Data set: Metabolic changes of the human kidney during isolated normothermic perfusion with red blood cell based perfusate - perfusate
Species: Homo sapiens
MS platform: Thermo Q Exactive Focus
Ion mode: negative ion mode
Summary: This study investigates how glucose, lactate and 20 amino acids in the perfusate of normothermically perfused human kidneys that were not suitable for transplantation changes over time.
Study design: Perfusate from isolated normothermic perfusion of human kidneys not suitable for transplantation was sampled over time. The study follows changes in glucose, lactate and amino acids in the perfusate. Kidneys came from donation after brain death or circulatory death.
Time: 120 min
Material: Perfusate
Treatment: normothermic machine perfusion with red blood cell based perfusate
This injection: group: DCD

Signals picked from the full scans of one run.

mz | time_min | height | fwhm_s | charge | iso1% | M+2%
339.093 | 9.14 | 3.2e4 | 27 | - | - | -
243.135 | 9.14 | 6.2e4 | 47 | - | - | -
119.069 | 9.17 | 3.5e4 | 7 | - | - | -
140.986 | 9.20 | 1.0e5 | 6 | - | - | -
292.114 | 9.21 | 6.2e4 | 32 | - | - | -
402.088 | 9.22 | 4.0e4 | 20 | - | - | -
326.108 | 9.25 | 3.1e4 | 20 | - | - | -
185.056 | 9.28 | 1.8e5 | 15 | - | - | -
105.019 | 9.29 | 1.2e5 | 43 | - | - | -
287.081 | 9.30 | 6.9e4 | 4 | - | - | -
119.069 | 9.31 | 4.0e4 | 11 | - | - | -
140.986 | 9.34 | 9.4e4 | 2 | - | - | -
833.883 | 9.36 | 7.3e4 | 32 | - | - | -
105.019 | 9.42 | 1.4e5 | 8 | - | - | -
467.152 | 9.44 | 1.1e5 | 16 | 1 | 25 | -
140.986 | 9.46 | 9.9e4 | 10 | - | - | -
287.081 | 9.46 | 7.9e4 | 13 | - | - | -
276.054 | 9.47 | 5.5e4 | 16 | - | - | -
125.900 | 9.47 | 2.9e4 | 8 | - | - | -
202.048 | 9.47 | 6.6e4 | 16 | - | - | -
163.040 | 9.48 | 2.9e4 | 19 | - | - | -
262.069 | 9.49 | 1.3e5 | 16 | 1 | 17 | -
265.044 | 9.49 | 1.7e5 | 14 | 1 | 13 | -
198.074 | 9.49 | 9.9e4 | 18 | - | - | -
383.121 | 9.49 | 4.4e4 | 11 | - | - | -
212.059 | 9.50 | 4.2e4 | 8 | - | - | -
360.129 | 9.50 | 3.4e4 | 16 | - | - | -
131.037 | 9.51 | 7.0e4 | 15 | - | - | -
218.103 | 9.51 | 3.7e4 | 47 | - | - | -
105.019 | 9.52 | 1.6e5 | 4 | - | - | -
208.985 | 9.52 | 1.2e5 | 14 | - | - | -
229.119 | 9.53 | 2.3e5 | 45 | - | - | -
403.157 | 9.53 | 3.7e4 | 17 | - | - | -
332.083 | 9.56 | 2.3e5 | 90 | - | - | -
140.986 | 9.56 | 9.4e4 | 5 | - | - | -
118.999 | 9.56 | 4.0e4 | 20 | - | - | -
96.986 | 9.58 | 5.0e4 | 9 | - | - | -
287.081 | 9.60 | 8.0e4 | 3 | - | - | -
105.019 | 9.62 | 1.8e5 | 5 | - | - | -
135.030 | 9.62 | 4.3e4 | 6 | - | - | -
